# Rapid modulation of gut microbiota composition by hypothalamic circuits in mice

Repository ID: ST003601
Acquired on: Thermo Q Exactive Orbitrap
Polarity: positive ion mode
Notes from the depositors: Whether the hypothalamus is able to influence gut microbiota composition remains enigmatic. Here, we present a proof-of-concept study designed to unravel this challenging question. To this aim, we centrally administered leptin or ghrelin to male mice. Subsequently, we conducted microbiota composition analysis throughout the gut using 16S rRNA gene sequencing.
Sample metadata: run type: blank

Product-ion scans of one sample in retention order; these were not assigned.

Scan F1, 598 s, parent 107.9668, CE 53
big peaks (over 20%): 63.000; 71.911

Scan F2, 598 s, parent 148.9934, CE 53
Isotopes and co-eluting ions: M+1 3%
big peaks (over 20%): 54.959; 57.939; 60.024; 92.003

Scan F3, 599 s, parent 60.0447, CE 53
big peaks (over 20%): 60.081
mid-size peaks (5 to 20%): 60.045; 60.056

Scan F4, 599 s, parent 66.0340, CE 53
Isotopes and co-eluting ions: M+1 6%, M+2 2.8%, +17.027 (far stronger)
big peaks (over 20%): 66.034
small peaks (up to 5%): 53.003; 62.980; 63.257

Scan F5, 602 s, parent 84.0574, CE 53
big peaks (over 20%): 56.050; 57.103

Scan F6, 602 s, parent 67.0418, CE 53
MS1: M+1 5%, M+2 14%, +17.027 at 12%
big peaks (over 20%): 50.043; 54.192; 65.419

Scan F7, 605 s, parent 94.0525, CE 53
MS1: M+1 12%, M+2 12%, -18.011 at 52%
big peaks (over 20%): 52.019; 52.435; 80.208; 80.680; 83.781; 90.489; 94.053

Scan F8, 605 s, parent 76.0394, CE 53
big peaks (over 20%): 51.366; 58.065
mid-size peaks (5 to 20%): 52.205; 59.975

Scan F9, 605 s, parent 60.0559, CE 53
big peaks (over 20%): 60.056
small peaks (up to 5%): 51.050

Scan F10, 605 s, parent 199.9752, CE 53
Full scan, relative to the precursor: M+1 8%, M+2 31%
big peaks (over 20%): 50.728; 52.104; 59.283; 81.676; 84.081; 92.002; 93.148; 97.825; 104.651; 109.530; 123.737; 140.952; 163.474; 165.665; 173.274

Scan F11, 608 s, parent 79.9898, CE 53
big peaks (over 20%): 53.003; 53.022; 67.591

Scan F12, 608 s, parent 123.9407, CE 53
big peaks (over 20%): 59.068; 77.091; 83.060; 103.889; 112.881

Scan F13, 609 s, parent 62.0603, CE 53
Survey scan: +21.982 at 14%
big peaks (over 20%): 62.060

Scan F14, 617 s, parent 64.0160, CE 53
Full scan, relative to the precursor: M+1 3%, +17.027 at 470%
big peaks (over 20%): 55.103; 64.019

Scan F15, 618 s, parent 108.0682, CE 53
big peaks (over 20%): 53.078; 63.000; 92.005; 103.137

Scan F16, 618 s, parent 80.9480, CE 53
big peaks (over 20%): 53.998; 54.034

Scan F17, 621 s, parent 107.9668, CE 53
big peaks (over 20%): 60.188; 61.764; 63.000; 72.113; 85.577

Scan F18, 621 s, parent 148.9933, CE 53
big peaks (over 20%): 52.450; 61.743; 66.649; 68.386; 69.241; 79.977; 96.634; 119.182; 129.402

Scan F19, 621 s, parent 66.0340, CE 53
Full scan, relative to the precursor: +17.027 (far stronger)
big peaks (over 20%): 66.034
small peaks (up to 5%): 51.650; 52.456; 53.003

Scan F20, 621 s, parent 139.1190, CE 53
big peaks (over 20%): 50.005; 69.988; 92.110; 121.040

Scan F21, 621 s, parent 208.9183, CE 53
big peaks (over 20%): 70.065; 84.044; 141.161; 181.097

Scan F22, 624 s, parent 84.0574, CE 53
big peaks (over 20%): 75.035

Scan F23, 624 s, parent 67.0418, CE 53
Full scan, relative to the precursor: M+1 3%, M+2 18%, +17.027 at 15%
big peaks (over 20%): 66.034; 67.029
mid-size peaks (5 to 20%): 67.037

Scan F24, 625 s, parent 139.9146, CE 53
big peaks (over 20%): 58.068; 63.492; 70.065; 75.318; 88.722; 88.825; 110.615; 115.623; 126.348

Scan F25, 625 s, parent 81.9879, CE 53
big peaks (over 20%): 53.998; 54.034; 55.001; 55.038

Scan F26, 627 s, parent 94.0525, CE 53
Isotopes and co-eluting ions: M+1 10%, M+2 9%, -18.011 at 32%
big peaks (over 20%): 52.019; 53.026; 54.922; 68.032; 94.053

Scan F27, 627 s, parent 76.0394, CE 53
big peaks (over 20%): 58.065
mid-size peaks (5 to 20%): 55.745; 55.800

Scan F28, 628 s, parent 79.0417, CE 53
big peaks (over 20%): 52.019
mid-size peaks (5 to 20%): 66.034; 79.042

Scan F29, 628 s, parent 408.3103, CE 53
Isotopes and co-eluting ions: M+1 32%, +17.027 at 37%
big peaks (over 20%): 56.922; 59.938; 79.054; 91.054; 105.070; 212.119; 372.290; 408.310

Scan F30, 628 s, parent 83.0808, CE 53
big peaks (over 20%): 68.721

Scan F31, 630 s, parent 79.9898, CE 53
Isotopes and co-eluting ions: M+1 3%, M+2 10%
big peaks (over 20%): 80.037; 80.049

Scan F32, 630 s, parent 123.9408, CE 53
big peaks (over 20%): 59.068; 77.091; 81.034; 92.000

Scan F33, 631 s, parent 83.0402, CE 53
big peaks (over 20%): 53.170; 64.674; 66.773; 66.872

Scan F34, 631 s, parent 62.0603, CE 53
big peaks (over 20%): 55.057; 62.060
mid-size peaks (5 to 20%): 55.493; 58.798

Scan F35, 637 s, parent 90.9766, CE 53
big peaks (over 20%): 73.084
mid-size peaks (5 to 20%): 50.016; 71.069

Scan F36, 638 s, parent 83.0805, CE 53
big peaks (over 20%): 60.011; 61.944; 74.060; 74.097

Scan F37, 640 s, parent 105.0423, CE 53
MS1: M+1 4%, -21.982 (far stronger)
big peaks (over 20%): 64.016
mid-size peaks (5 to 20%): 59.069
small peaks (up to 5%): 58.066

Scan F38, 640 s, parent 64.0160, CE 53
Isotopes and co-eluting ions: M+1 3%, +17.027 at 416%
big peaks (over 20%): 52.399; 61.476; 64.018

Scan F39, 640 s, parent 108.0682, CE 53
big peaks (over 20%): 57.710; 61.733; 63.000; 72.512; 93.572; 97.459

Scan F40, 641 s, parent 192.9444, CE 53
big peaks (over 20%): 50.356; 55.669; 67.167; 69.439; 90.654; 92.004; 131.180; 152.064; 159.301
